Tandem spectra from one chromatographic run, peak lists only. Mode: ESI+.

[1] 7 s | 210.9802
(90.9490 8)
(93.0458 3)
(94.0529 11)
(95.0868 7)
(97.9918 16)
(109.1019 5)
(113.9639 100)
(116.0024 12)
(116.9734 7)
(131.9742 48)
(135.1177 3)
(155.9764 6)
(167.0691 13)
(167.9414 9)
(188.9270 13)
(193.9299 21)

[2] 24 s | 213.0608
(83.0867 7)
(88.0771 66)
(93.0462 30)
(94.0530 100)
(95.0506 6)
(95.0566 4)
(95.0620 5)
(96.0697 5)
(97.1025 6)
(107.0508 3)
(110.0717 20)
(111.0560 3)
(114.0565 5)
(122.0484 4)
(139.0760 14)
(153.0930 3)
(163.0769 6)
(167.0716 58)
(195.1030 4)

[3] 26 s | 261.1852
(134.0312 5)
(149.0253 100)
(150.0275 6)
(205.1227 15)

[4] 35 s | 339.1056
(83.0503 1)
(85.0298 3)
(95.0503 1)
(97.0294 1)
(97.0661 1)
(99.0450 1)
(109.0659 2)
(110.0724 1)
(116.0720 2)
(120.0810 20)
(125.0610 1)
(143.0720 4)
(161.0202 3)
(166.0862 20)
(173.0139 1)
(178.9762 4)
(182.0835 1)
(185.0448 3)
(191.0253 2)
(196.9870 8)
(227.1166 1)
(339.1048 100)

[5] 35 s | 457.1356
(85.0296 2)
(120.0824 3)
(140.0681 26)
(141.0724 2)
(166.0883 2)
(173.0145 3)
(191.0244 1)
(219.0204 3)
(237.0291 5)
(241.1045 7)
(304.0092 4)
(317.0896 3)
(325.0936 3)
(359.0685 1)
(418.0499 1)
(457.1317 100)

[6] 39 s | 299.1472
(83.0505 4)
(85.0299 6)
(95.0505 3)
(97.0294 2)
(99.0454 3)
(109.0660 1)
(127.0398 1)
(127.0762 1)
(137.0616 4)
(145.0515 3)
(151.0388 7)
(167.0704 8)
(169.0494 24)
(173.0143 3)
(181.0516 3)
(191.0237 2)
(201.0459 3)
(241.1071 2)
(255.0569 3)
(281.1078 1)
(281.1415 4)
(299.1512 100)

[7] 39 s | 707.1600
(243.0680 9)
(247.0616 12)
(257.0481 28)
(259.0599 100)
(260.0674 19)
(269.0484 17)
(271.0612 36)
(283.0647 38)
(287.0596 28)
(295.0631 10)
(299.0603 23)
(301.0749 10)
(311.0583 9)
(425.0965 18)
(529.1140 50)
(530.1256 26)
(539.1048 11)
(547.1328 25)
(557.1074 71)
(558.1183 27)
(575.1176 70)
(576.1347 23)

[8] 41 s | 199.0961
(79.0548 14)
(83.0497 20)
(85.0653 14)
(93.0703 40)
(95.0496 59)
(97.0652 38)
(99.0444 100)
(107.0858 21)
(109.0650 30)
(111.0807 39)
(113.0600 31)
(121.0649 28)
(123.0444 21)
(135.0804 79)
(137.0597 28)
(139.0753 73)
(141.0547 25)
(153.0909 35)
(155.0701 52)
(163.0753 49)
(181.0857 82)
(199.0950 63)

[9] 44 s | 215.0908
(81.0704 41)
(83.0498 27)
(95.0495 81)
(97.0651 34)
(99.0445 100)
(107.0858 94)
(109.0650 58)
(111.0808 24)
(121.9660 26)
(123.0806 23)
(125.0962 64)
(127.0755 33)
(135.0804 27)
(137.0598 33)
(139.0755 29)
(151.0754 31)
(153.0908 33)
(155.0706 29)
(181.0859 47)
(199.0966 30)
(203.0591 24)
(215.0896 55)

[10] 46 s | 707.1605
(245.0464 11)
(247.0630 13)
(253.0526 11)
(257.0443 31)
(258.0515 12)
(259.0598 100)
(260.0663 17)
(271.0599 31)
(283.0643 32)
(287.0543 31)
(299.0551 21)
(311.0596 15)
(395.0828 12)
(425.0934 20)
(529.1134 52)
(530.1264 16)
(539.1056 13)
(547.1231 21)
(557.1073 73)
(558.1105 25)
(575.1179 82)
(576.1196 30)

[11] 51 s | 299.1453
(81.0709 35)
(85.0296 41)
(95.0505 44)
(97.0660 24)
(99.0454 51)
(109.0663 46)
(139.0401 39)
(151.0404 34)
(167.0701 100)
(169.0504 30)
(173.0143 52)
(181.0517 57)
(181.0859 37)
(187.0301 61)
(191.0254 41)
(225.0776 42)
(241.1042 87)
(255.0576 62)
(273.0676 49)
(281.1071 29)
(281.1406 84)
(283.1695 64)

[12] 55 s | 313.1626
(95.0502 3)
(97.0660 1)
(99.0452 2)
(105.0342 2)
(109.0658 2)
(123.0449 1)
(125.0612 2)
(149.0596 25)
(151.0408 6)
(167.0721 3)
(177.0525 1)
(255.1238 4)
(267.0553 1)
(268.1010 3)
(281.1033 1)
(283.1198 1)
(286.1115 1)
(295.1201 5)
(295.1527 1)
(297.1021 1)
(297.1302 7)
(313.1671 100)

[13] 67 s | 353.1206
(85.0298 3)
(97.0295 1)
(107.0865 1)
(114.0915 5)
(125.0974 1)
(140.0701 1)
(143.1082 3)
(183.1015 3)
(184.0748 1)
(185.0441 3)
(191.0708 1)
(192.9942 3)
(194.9925 4)
(195.0105 4)
(211.0030 6)
(213.0037 5)
(213.0213 3)
(239.0911 1)
(241.0424 1)
(241.1070 1)
(308.9042 1)
(353.1202 100)

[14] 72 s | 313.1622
(85.0297 6)
(95.0505 11)
(99.0455 10)
(105.0349 16)
(109.0659 6)
(114.0916 100)
(115.0956 6)
(116.0722 6)
(137.0607 6)
(141.0919 5)
(149.0616 80)
(151.0405 6)
(183.1008 7)
(215.1417 6)
(255.1244 12)
(257.1044 5)
(267.0556 6)
(268.1005 15)
(295.1199 7)
(295.1530 7)
(297.1362 15)
(297.1690 5)

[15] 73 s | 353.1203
(81.0342 1)
(85.0297 3)
(97.0304 1)
(99.0453 1)
(103.0405 3)
(104.1081 1)
(109.0297 1)
(114.0927 1)
(115.0850 1)
(127.0408 3)
(140.0694 1)
(145.0500 2)
(163.0611 1)
(163.0772 1)
(181.0844 2)
(184.0761 3)
(185.0441 1)
(191.0707 1)
(225.1131 1)
(308.9024 1)
(353.1203 100)

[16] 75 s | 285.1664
(83.0501 1)
(95.0506 1)
(95.0868 1)
(99.0455 2)
(109.0664 1)
(114.0924 1)
(116.0718 1)
(123.0818 1)
(125.0614 1)
(141.0920 1)
(151.0767 1)
(167.0723 1)
(239.1511 1)
(241.0781 2)
(245.0712 1)
(251.1308 1)
(259.0895 1)
(267.1254 2)
(267.1610 5)
(268.1641 1)
(285.1665 100)

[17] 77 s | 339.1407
(181.0834 100)
(182.0869 9)
(183.1015 4)
(321.1344 3)
(323.1525 6)
(339.1409 77)

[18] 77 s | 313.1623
(95.0497 10)
(99.0451 9)
(105.0347 9)
(109.0660 6)
(114.0927 15)
(123.0455 6)
(149.0596 100)
(149.0973 7)
(151.0408 24)
(183.1017 16)
(197.0820 6)
(215.1425 18)
(227.0618 7)
(255.1245 16)
(267.0556 6)
(268.1013 19)
(269.1035 7)
(281.1016 7)
(295.1203 16)
(295.1564 20)
(297.1362 19)
(297.1718 29)

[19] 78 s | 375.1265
(79.0674 1)
(86.0976 3)
(90.9782 2)
(93.8631 1)
(95.0504 2)
(97.0917 1)
(114.0927 2)
(131.0487 1)
(137.0596 10)
(151.0400 1)
(174.1293 1)
(199.0969 2)
(203.0721 3)
(217.0845 2)
(231.0859 2)
(269.1652 2)
(299.0942 3)
(305.1402 2)
(313.1263 11)
(315.1102 2)
(329.1058 6)
(375.1257 100)

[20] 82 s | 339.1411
(95.0507 1)
(99.0390 1)
(99.0457 4)
(111.0819 1)
(121.0671 1)
(135.0816 1)
(149.9975 1)
(151.0772 1)
(181.0869 1)
(183.1011 1)
(185.0156 1)
(190.0999 5)
(208.1080 16)
(223.0961 1)
(224.0790 1)
(281.1020 2)
(283.1182 1)
(302.7953 1)
(321.1365 5)
(323.1520 6)
(339.1411 100)

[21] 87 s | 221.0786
(81.0714 8)
(85.0655 9)
(90.9784 8)
(95.0507 11)
(97.0664 8)
(99.0458 9)
(107.0873 9)
(109.0665 12)
(123.0824 11)
(125.0615 7)
(135.0825 10)
(143.0724 8)
(161.0985 10)
(163.0779 11)
(167.1092 10)
(175.0757 8)
(177.0937 8)
(179.0728 10)
(193.0863 9)
(199.0309 10)
(205.0887 11)
(221.0823 100)

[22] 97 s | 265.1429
(95.0496 46)
(105.0702 41)
(109.0651 48)
(119.0857 59)
(120.0810 49)
(121.0649 40)
(135.0804 95)
(145.1011 35)
(147.0803 51)
(159.0804 47)
(159.1167 51)
(161.0960 58)
(165.0909 48)
(173.0960 37)
(175.0753 100)
(175.1141 56)
(187.1116 62)
(201.1273 54)
(203.1064 73)
(209.0784 39)
(229.1221 45)
(247.1325 78)

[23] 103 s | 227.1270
(85.0653 12)
(95.0495 19)
(97.0651 13)
(99.0444 45)
(107.0858 20)
(109.0650 26)
(109.1014 23)
(111.0807 14)
(121.1012 13)
(123.0805 36)
(125.0597 20)
(125.0962 100)
(127.0754 14)
(149.0960 22)
(151.0753 17)
(151.1117 26)
(153.0909 14)
(167.0701 22)
(167.1065 19)
(191.1428 13)
(209.1534 29)
(227.1252 96)

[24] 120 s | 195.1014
(93.0714 19)
(95.0507 27)
(95.0871 13)
(99.0457 15)
(105.0716 13)
(107.0508 76)
(107.0872 21)
(109.0665 22)
(119.0873 15)
(123.0823 17)
(125.0615 15)
(135.0824 59)
(137.0616 14)
(137.0980 26)
(149.0982 17)
(151.0405 34)
(151.0776 16)
(163.0777 54)
(167.0727 47)
(179.0730 18)
(179.1094 19)
(195.1046 100)

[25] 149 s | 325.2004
(85.0653 10)
(93.0703 9)
(95.0496 16)
(95.0859 10)
(97.0652 10)
(99.0445 24)
(107.0858 14)
(109.0651 22)
(111.0806 10)
(123.0806 18)
(125.0962 17)
(127.0754 12)
(135.0821 10)
(137.0961 9)
(149.0960 11)
(153.0909 12)
(163.1116 10)
(165.0909 11)
(181.0495 19)
(205.1221 11)
(307.1569 15)
(325.2039 100)

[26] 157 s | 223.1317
(93.0703 9)
(95.0495 13)
(95.0859 9)
(99.0444 31)
(107.0858 13)
(109.0650 15)
(119.0857 16)
(121.1012 16)
(123.0805 26)
(125.0962 11)
(137.0960 13)
(147.0803 10)
(149.0961 18)
(161.0960 12)
(163.1116 11)
(165.0909 12)
(167.1065 11)
(179.1066 9)
(205.1221 10)
(207.1018 12)
(207.1377 31)
(223.1305 100)

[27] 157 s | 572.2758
(137.0596 6)
(155.0702 4)
(163.0752 4)
(167.0702 9)
(177.0909 23)
(178.0943 3)
(181.0494 100)
(182.0527 11)
(193.0858 18)
(199.0599 8)
(221.1171 7)
(325.0904 6)
(343.1019 5)

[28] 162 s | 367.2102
(99.0444 5)
(109.0650 3)
(148.0502 4)
(218.1285 33)
(219.1322 3)
(236.1390 78)
(237.1422 8)
(251.1252 2)
(309.1655 3)
(349.1990 6)
(367.2092 100)

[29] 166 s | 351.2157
(93.0702 7)
(95.0495 7)
(95.0859 8)
(99.0444 17)
(107.0858 9)
(109.0651 11)
(123.0806 12)
(125.0962 14)
(133.1012 9)
(135.0805 9)
(149.0961 11)
(153.0909 10)
(165.0909 9)
(167.1066 10)
(183.1015 11)
(195.1012 9)
(209.1170 9)
(293.1785 12)
(333.1721 8)
(333.2111 13)
(335.1827 11)
(351.2200 100)

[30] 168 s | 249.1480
(85.0653 23)
(93.0703 36)
(99.0444 29)
(107.0857 27)
(109.0650 29)
(111.0807 26)
(123.0805 35)
(125.0962 32)
(131.0855 25)
(133.1012 37)
(135.0804 24)
(145.1011 26)
(151.1116 28)
(159.0804 26)
(169.1221 31)
(175.1115 23)
(187.0752 23)
(189.1272 27)
(191.1060 32)
(231.1373 23)
(233.1533 29)
(249.1506 100)

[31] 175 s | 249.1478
(81.0704 18)
(93.0703 25)
(95.0496 20)
(99.0444 27)
(105.0702 22)
(107.0870 21)
(109.0651 26)
(119.0857 22)
(121.0649 20)
(123.0805 28)
(131.0856 21)
(133.1011 25)
(135.0804 21)
(145.1011 29)
(163.1116 40)
(171.1167 18)
(173.0959 22)
(189.1273 27)
(191.1060 31)
(231.1377 27)
(233.1533 25)
(249.1511 100)

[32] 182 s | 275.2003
(81.0704 32)
(93.0703 45)
(95.0859 42)
(99.0444 54)
(105.0701 28)
(107.0858 53)
(109.0650 31)
(109.1014 73)
(119.0857 45)
(121.1012 33)
(123.0805 64)
(125.0598 54)
(125.0961 41)
(133.1011 48)
(135.0804 71)
(135.1168 45)
(137.0960 38)
(147.1166 60)
(149.0960 100)
(159.1166 33)
(199.1479 30)
(257.1938 29)

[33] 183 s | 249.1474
(81.0704 11)
(85.0653 14)
(93.0703 14)
(99.0444 20)
(105.0702 13)
(107.0858 13)
(109.0651 14)
(119.0857 12)
(123.0805 15)
(131.0855 22)
(135.0804 11)
(145.1011 28)
(147.1167 12)
(159.0802 12)
(163.1115 11)
(171.1166 19)
(173.0960 21)
(189.1271 14)
(191.1063 31)
(231.1377 21)
(233.1533 13)
(249.1503 100)

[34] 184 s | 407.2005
(81.0713 3)
(83.0497 3)
(93.0703 4)
(95.0495 5)
(95.0859 4)
(97.0652 4)
(99.0444 7)
(107.0858 5)
(109.0651 6)
(123.0806 6)
(125.0962 6)
(127.0770 3)
(149.0960 4)
(153.0930 3)
(163.1116 3)
(165.0909 4)
(211.0961 3)
(217.1465 5)
(251.1251 8)
(389.1923 7)
(391.2151 5)
(407.2027 100)

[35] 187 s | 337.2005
(81.0704 5)
(85.0653 4)
(93.0703 5)
(95.0496 6)
(95.0859 6)
(97.0651 5)
(99.0444 9)
(107.0858 6)
(109.0651 10)
(111.0806 7)
(119.0857 4)
(123.0805 7)
(125.0962 8)
(133.1012 4)
(135.0803 6)
(137.0961 4)
(149.0960 6)
(153.0909 8)
(165.0908 5)
(167.1064 4)
(319.1946 5)
(337.1974 100)

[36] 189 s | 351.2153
(85.0653 3)
(93.0703 3)
(95.0495 3)
(95.0859 3)
(99.0444 6)
(107.0858 4)
(109.0650 6)
(119.0856 3)
(123.0805 5)
(125.0963 4)
(127.0754 3)
(135.0804 3)
(149.0961 3)
(153.0909 4)
(165.0907 3)
(167.1066 3)
(183.1016 3)
(251.1248 3)
(293.1714 5)
(333.2102 5)
(335.1888 3)
(351.2200 100)

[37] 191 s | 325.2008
(93.0703 42)
(95.0495 49)
(95.0859 41)
(97.0651 38)
(99.0444 86)
(107.0857 51)
(109.0650 60)
(123.0805 55)
(125.0962 60)
(133.1011 34)
(135.0804 43)
(137.0596 80)
(149.0960 34)
(151.0752 34)
(153.0908 38)
(163.0752 58)
(163.1116 34)
(165.0909 34)
(251.1614 63)
(289.1842 39)
(307.1952 39)
(325.2041 100)

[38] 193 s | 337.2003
(81.0705 4)
(93.0703 5)
(95.0496 6)
(95.0859 6)
(99.0444 8)
(107.0859 6)
(109.0651 8)
(111.0807 6)
(119.0857 4)
(123.0805 6)
(125.0962 6)
(127.0754 4)
(133.1011 4)
(135.0805 5)
(137.0961 5)
(149.0980 4)
(153.0910 6)
(165.0908 5)
(169.0519 4)
(279.1562 5)
(319.1944 6)
(337.1978 100)

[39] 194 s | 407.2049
(83.0496 5)
(85.0653 5)
(93.0703 6)
(95.0495 6)
(95.0859 6)
(97.0652 5)
(99.0444 11)
(107.0858 9)
(109.0651 9)
(111.0807 5)
(119.0856 6)
(123.0805 8)
(125.0962 9)
(127.0754 5)
(135.0804 5)
(149.0960 7)
(153.0909 5)
(165.0931 6)
(201.1272 5)
(389.1919 10)
(391.2148 6)
(407.2107 100)

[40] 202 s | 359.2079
(83.0861 74)
(93.0703 47)
(95.0860 43)
(97.0652 42)
(97.1016 46)
(99.0444 100)
(107.0858 57)
(109.0651 50)
(111.0807 62)
(123.0805 51)
(125.0614 49)
(125.0962 80)
(143.0702 90)
(155.1087 41)
(167.0703 62)
(181.0495 55)
(209.1171 54)
(209.1569 62)
(279.1949 43)
(295.1898 38)
(325.2067 48)
(359.2130 49)

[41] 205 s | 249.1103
(85.0654 9)
(93.0703 7)
(95.0496 6)
(99.0444 9)
(105.0702 7)
(107.0858 7)
(109.0652 9)
(119.0857 5)
(121.1028 7)
(123.0806 7)
(131.0855 6)
(133.1029 7)
(135.0804 6)
(145.1012 7)
(149.0961 7)
(163.1117 6)
(173.0961 5)
(175.1143 6)
(191.1065 6)
(231.1376 6)
(233.1532 6)
(249.1140 100)

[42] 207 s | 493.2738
(93.0703 4)
(95.0496 5)
(95.0870 5)
(99.0444 7)
(107.0857 6)
(109.0651 6)
(111.0807 4)
(119.0857 4)
(121.1013 4)
(123.0805 7)
(125.0962 10)
(127.0754 4)
(135.0804 5)
(149.0961 5)
(151.0751 5)
(153.0910 4)
(163.1116 4)
(165.0909 4)
(227.1311 8)
(245.1421 4)
(475.2673 9)
(493.2771 100)

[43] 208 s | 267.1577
(81.0704 46)
(85.0653 48)
(93.0703 49)
(95.0859 50)
(97.0652 46)
(99.0444 77)
(101.0600 43)
(107.0858 65)
(109.0650 44)
(111.0806 40)
(121.1013 48)
(123.0805 47)
(145.1030 39)
(163.1116 41)
(167.1065 38)
(181.1221 49)
(191.1063 45)
(209.1171 59)
(231.1377 43)
(233.1533 40)
(249.1521 60)
(267.1617 100)

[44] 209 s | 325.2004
(83.0497 89)
(86.0969 57)
(93.0702 65)
(95.0859 69)
(97.0651 64)
(99.0444 82)
(107.0858 71)
(109.0650 71)
(111.0807 54)
(123.0805 82)
(125.0961 69)
(127.1117 64)
(135.0803 55)
(137.0596 53)
(137.0960 54)
(149.0960 58)
(153.0909 57)
(163.1115 56)
(183.1015 97)
(291.1634 55)
(307.1947 59)
(325.2033 100)

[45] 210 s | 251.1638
(81.0704 22)
(85.0653 20)
(93.0703 50)
(95.0495 19)
(95.0859 21)
(99.0444 26)
(105.0702 21)
(107.0858 33)
(109.0650 27)
(109.1014 29)
(111.0807 17)
(119.0857 20)
(123.0805 33)
(125.0962 22)
(133.1012 41)
(145.1010 16)
(147.1167 25)
(149.0960 17)
(151.1116 32)
(175.1115 23)
(233.1532 23)
(251.1624 100)

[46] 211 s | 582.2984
(86.0970 8)
(124.9999 4)
(137.0596 3)
(153.0546 3)
(167.0702 4)
(184.0732 100)
(185.0766 7)
(582.3056 5)

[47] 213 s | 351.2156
(93.0715 6)
(95.0871 5)
(99.0457 9)
(107.0872 7)
(109.0665 5)
(111.0822 5)
(121.1030 5)
(123.0823 6)
(125.0616 5)
(125.0979 6)
(149.0983 8)
(153.0932 5)
(165.0935 6)
(167.1093 7)
(183.1045 12)
(195.1046 5)
(209.1205 12)
(251.1297 9)
(293.1798 20)
(315.2013 5)
(333.2119 11)
(351.2141 100)

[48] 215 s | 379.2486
(81.0704 34)
(93.0703 46)
(95.0859 56)
(99.0444 57)
(107.0857 60)
(109.0651 48)
(109.1014 31)
(111.0806 32)
(119.0856 36)
(121.1013 38)
(123.0805 42)
(125.0961 100)
(127.0755 29)
(127.1117 42)
(133.1011 43)
(135.0803 49)
(145.1010 31)
(147.1167 40)
(149.0960 45)
(155.1065 31)
(167.1065 32)
(379.2520 62)

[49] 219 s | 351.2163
(93.0713 12)
(95.0859 12)
(99.0444 25)
(101.0601 13)
(107.0858 16)
(109.0651 14)
(111.0807 11)
(121.1013 10)
(123.0805 14)
(125.0961 18)
(135.0804 10)
(147.1167 10)
(149.0960 14)
(153.0909 10)
(165.0909 12)
(167.1067 10)
(183.1015 21)
(209.1168 17)
(293.1738 19)
(315.1950 12)
(333.2051 21)
(351.2142 100)

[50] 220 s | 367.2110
(81.0704 7)
(93.0703 7)
(95.0496 7)
(95.0869 8)
(97.0652 6)
(99.0444 15)
(101.0601 10)
(107.0858 10)
(109.0651 9)
(111.0807 7)
(123.0807 8)
(125.0599 7)
(125.0961 9)
(133.1012 7)
(135.0804 6)
(137.0959 7)
(149.0961 7)
(153.0910 6)
(165.0931 7)
(209.1170 6)
(349.2054 8)
(367.2152 100)

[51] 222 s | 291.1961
(81.0704 46)
(83.0497 45)
(93.0703 58)
(95.0859 56)
(99.0444 66)
(105.0714 47)
(107.0858 80)
(109.0651 57)
(119.0857 55)
(121.1013 52)
(123.0805 65)
(125.0962 60)
(127.1118 48)
(133.1029 47)
(135.0804 56)
(145.1011 47)
(147.1167 46)
(149.0959 73)
(163.1116 49)
(273.1890 48)
(275.2048 56)
(291.2000 100)

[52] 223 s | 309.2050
(83.0496 20)
(93.0703 19)
(95.0859 22)
(99.0444 81)
(99.0808 18)
(107.0858 30)
(109.0650 32)
(121.1012 20)
(123.0805 34)
(125.0961 27)
(127.1117 45)
(137.0960 20)
(149.0960 19)
(153.0908 20)
(155.1065 23)
(163.1115 28)
(193.1221 19)
(205.1221 100)
(223.1326 85)
(273.1844 24)
(291.1945 68)
(309.2034 59)

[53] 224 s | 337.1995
(81.0704 5)
(85.0652 4)
(93.0703 5)
(95.0495 5)
(95.0859 6)
(99.0444 6)
(107.0857 7)
(109.0649 6)
(119.0856 5)
(123.0805 6)
(125.0961 7)
(133.1011 5)
(135.0805 5)
(149.0979 5)
(151.0752 5)
(153.0909 6)
(167.0700 6)
(167.1065 4)
(253.0152 5)
(311.0571 8)
(319.1940 4)
(337.1977 100)

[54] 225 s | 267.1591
(81.0704 50)
(85.0653 39)
(93.0713 50)
(95.0870 60)
(97.0652 33)
(99.0444 50)
(99.0808 42)
(107.0858 59)
(109.0650 56)
(111.0806 37)
(121.1013 41)
(123.0805 52)
(125.0977 44)
(149.0960 45)
(165.1273 58)
(167.1066 33)
(191.1066 38)
(209.1171 77)
(231.1377 39)
(249.1482 62)
(251.1678 33)
(267.1618 100)

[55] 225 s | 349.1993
(93.0703 3)
(95.0495 3)
(95.0860 3)
(99.0444 6)
(107.0858 4)
(109.0651 4)
(121.1013 3)
(123.0806 4)
(125.0962 7)
(135.0804 3)
(149.0961 4)
(165.0908 3)
(167.1064 4)
(175.0731 4)
(183.1016 4)
(189.1273 3)
(209.1199 3)
(233.1150 3)
(293.1743 3)
(315.1944 3)
(333.2113 6)
(349.1982 100)

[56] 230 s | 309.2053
(85.0653 45)
(93.0703 57)
(95.0859 60)
(99.0444 82)
(99.0808 58)
(107.0858 74)
(109.0650 54)
(109.1014 58)
(119.0856 44)
(121.1013 51)
(123.0805 74)
(125.0962 75)
(127.1118 56)
(137.0960 43)
(149.0960 57)
(151.1116 55)
(163.1116 44)
(167.0701 71)
(273.1891 46)
(275.2047 42)
(291.1947 100)
(309.2093 92)

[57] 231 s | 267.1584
(81.0704 25)
(85.0653 19)
(93.0703 28)
(95.0496 16)
(95.0859 24)
(97.0652 16)
(99.0444 25)
(107.0858 31)
(109.0651 20)
(109.1015 18)
(111.0807 21)
(119.0857 16)
(121.1013 24)
(123.0806 23)
(125.0961 18)
(133.1012 16)
(149.0961 20)
(149.1324 21)
(167.1066 16)
(209.1171 27)
(249.1523 23)
(267.1565 100)

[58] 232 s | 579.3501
(81.0705 3)
(93.0713 4)
(95.0496 4)
(95.0859 4)
(97.0651 3)
(99.0455 4)
(107.0857 5)
(109.0650 5)
(121.1015 3)
(123.0820 4)
(125.0977 8)
(137.0598 4)
(149.0961 4)
(153.0909 3)
(167.0700 7)
(181.0495 4)
(227.1269 3)
(463.2672 6)
(521.3103 4)
(561.3426 5)
(563.3623 3)
(579.3522 100)

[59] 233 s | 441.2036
(81.0704 47)
(83.0497 53)
(93.0703 62)
(95.0496 56)
(95.0860 67)
(97.0652 39)
(99.0445 95)
(107.0859 86)
(109.0664 74)
(109.1028 46)
(111.0807 46)
(119.0871 41)
(121.1029 54)
(123.0806 55)
(125.0963 100)
(127.0755 42)
(133.1012 51)
(135.0805 46)
(149.0961 59)
(153.0931 50)
(163.1117 41)
(165.0910 41)

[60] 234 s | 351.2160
(81.0704 8)
(85.0653 9)
(93.0703 9)
(95.0496 8)
(95.0860 10)
(99.0445 14)
(107.0858 12)
(109.0651 10)
(109.1015 8)
(111.0808 10)
(119.0858 8)
(121.1013 8)
(123.0805 13)
(125.0962 11)
(135.0805 9)
(137.0962 9)
(149.0961 10)
(165.0909 9)
(167.1065 8)
(209.1169 10)
(333.2109 10)
(351.2141 100)

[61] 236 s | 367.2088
(81.0704 23)
(85.0653 19)
(93.0713 29)
(95.0496 26)
(95.0859 30)
(97.0652 21)
(99.0445 41)
(107.0858 29)
(109.0651 27)
(109.1015 21)
(111.0806 23)
(119.0857 20)
(121.1013 20)
(123.0806 28)
(125.0961 30)
(135.0804 20)
(149.0961 19)
(151.1117 20)
(163.1118 20)
(251.1252 18)
(349.2058 23)
(367.2083 100)

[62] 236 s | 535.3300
(81.0704 3)
(93.0703 2)
(95.0497 3)
(95.0860 3)
(99.0444 3)
(107.0858 4)
(109.0650 3)
(109.1015 3)
(123.0806 3)
(125.0962 6)
(137.0597 5)
(149.0960 3)
(163.1118 2)
(227.1265 3)
(251.1255 3)
(309.1659 4)
(335.1828 3)
(419.2423 3)
(477.2869 4)
(517.3196 4)
(519.3345 3)
(535.3278 100)

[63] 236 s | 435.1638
(93.0703 3)
(95.0506 3)
(95.0859 3)
(99.0445 4)
(107.0870 3)
(109.0663 3)
(119.0871 3)
(121.0649 3)
(123.0805 3)
(125.0961 5)
(149.0595 4)
(149.0961 3)
(153.0929 3)
(167.0702 5)
(177.0544 4)
(181.0496 4)
(181.0856 3)
(208.0728 3)
(209.0807 6)
(377.2301 6)
(417.2690 3)
(435.1639 100)

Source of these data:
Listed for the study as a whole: Homo sapiens, environmental samples
Mass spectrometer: Orbitrap (Q-Exactive)
Study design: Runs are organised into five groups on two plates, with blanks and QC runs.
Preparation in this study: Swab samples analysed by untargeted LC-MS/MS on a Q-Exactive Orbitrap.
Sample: material: swab
Accession: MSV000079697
